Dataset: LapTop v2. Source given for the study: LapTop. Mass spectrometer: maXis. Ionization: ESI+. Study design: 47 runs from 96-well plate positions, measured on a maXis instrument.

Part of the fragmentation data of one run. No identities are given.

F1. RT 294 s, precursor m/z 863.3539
861.4420 16
547.3746 18
493.2561 16
353.1277 14
351.1656 14
317.2849 13
253.0939 21
189.0922 13
184.0767 12
177.0545 100
175.0781 16
161.0566 15
145.0282 46
137.0607 29

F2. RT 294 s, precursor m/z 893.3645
891.4800 12
247.0562 10
227.1298 9
201.0572 12
189.0897 11
184.0700 12
178.0577 10
177.0548 100
175.0742 14
175.0433 12
149.0561 11
145.0267 43
137.0592 15
117.0313 9

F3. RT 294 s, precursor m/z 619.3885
617.3667 100
435.2661 32
419.2360 29
377.1841 31
375.1980 28
307.1841 38
279.1559 27
227.1282 36
207.1102 27
171.0972 42
167.1064 31
151.1114 32
135.0764 28
125.0973 36

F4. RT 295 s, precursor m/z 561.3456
561.3394 100
559.3187 63
545.3329 18
447.2700 23
445.2531 19
363.2126 22
249.1476 23
245.1330 28
227.1283 29
213.1115 45
171.1007 26
157.0854 18
125.0972 26
107.0829 19

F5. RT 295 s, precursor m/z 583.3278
581.3192 100
482.2619 34
464.2637 37
423.1981 39
407.1269 37
399.2091 46
395.2072 55
365.2321 46
352.1321 35
351.1775 34
227.1289 73
187.1137 47
171.1053 43
77.1009 34

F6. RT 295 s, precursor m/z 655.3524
653.3472 100
593.3243 29
437.2182 26
421.2202 34
409.2213 24
345.1755 24
307.1479 28
279.1445 25
241.1085 27
227.1296 41
211.0876 29
183.0933 28
155.1089 37
129.0700 25

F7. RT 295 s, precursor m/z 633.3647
631.3266 29
445.2381 22
415.2272 18
400.2364 20
399.2413 20
397.2169 31
335.1895 18
227.1281 100
172.1027 19
171.0998 42
155.1046 29
125.0956 22
109.0990 18
107.0855 28

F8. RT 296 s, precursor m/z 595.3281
593.3267 99
592.3878 24
592.3497 24
477.2770 23
409.2162 37
407.2044 23
391.2116 25
377.1928 46
353.2339 24
227.1299 32
211.0926 23
209.0808 100
163.1147 22
123.0781 42

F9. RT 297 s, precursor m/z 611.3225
609.3247 33
608.3308 13
438.2135 25
437.2113 61
424.1997 23
423.1985 100
293.1455 14
227.1251 37
213.1140 16
211.0933 54
197.0783 47
171.1032 17
126.0978 14
125.0951 15

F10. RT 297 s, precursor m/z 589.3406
553.3014 14
415.2321 21
402.2168 13
401.2162 30
383.2056 41
245.1375 16
227.1276 100
213.1124 47
171.1023 41
157.0859 20
153.0905 14
139.0736 16
125.0958 30
111.0805 16

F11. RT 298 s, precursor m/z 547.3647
547.3592 100
545.3459 39
447.2786 13
387.2316 13
369.2283 14
359.2436 13
333.1612 18
229.1282 14
228.1304 12
227.1262 13
189.1117 13
171.1035 30
153.0848 13
125.0979 15

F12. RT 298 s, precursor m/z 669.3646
667.3265 100
482.2452 19
481.2339 43
437.2531 21
437.2132 21
293.1395 20
267.1208 24
251.1268 34
227.1261 21
213.1146 25
211.0900 42
184.0738 22
177.0959 23
107.0834 23
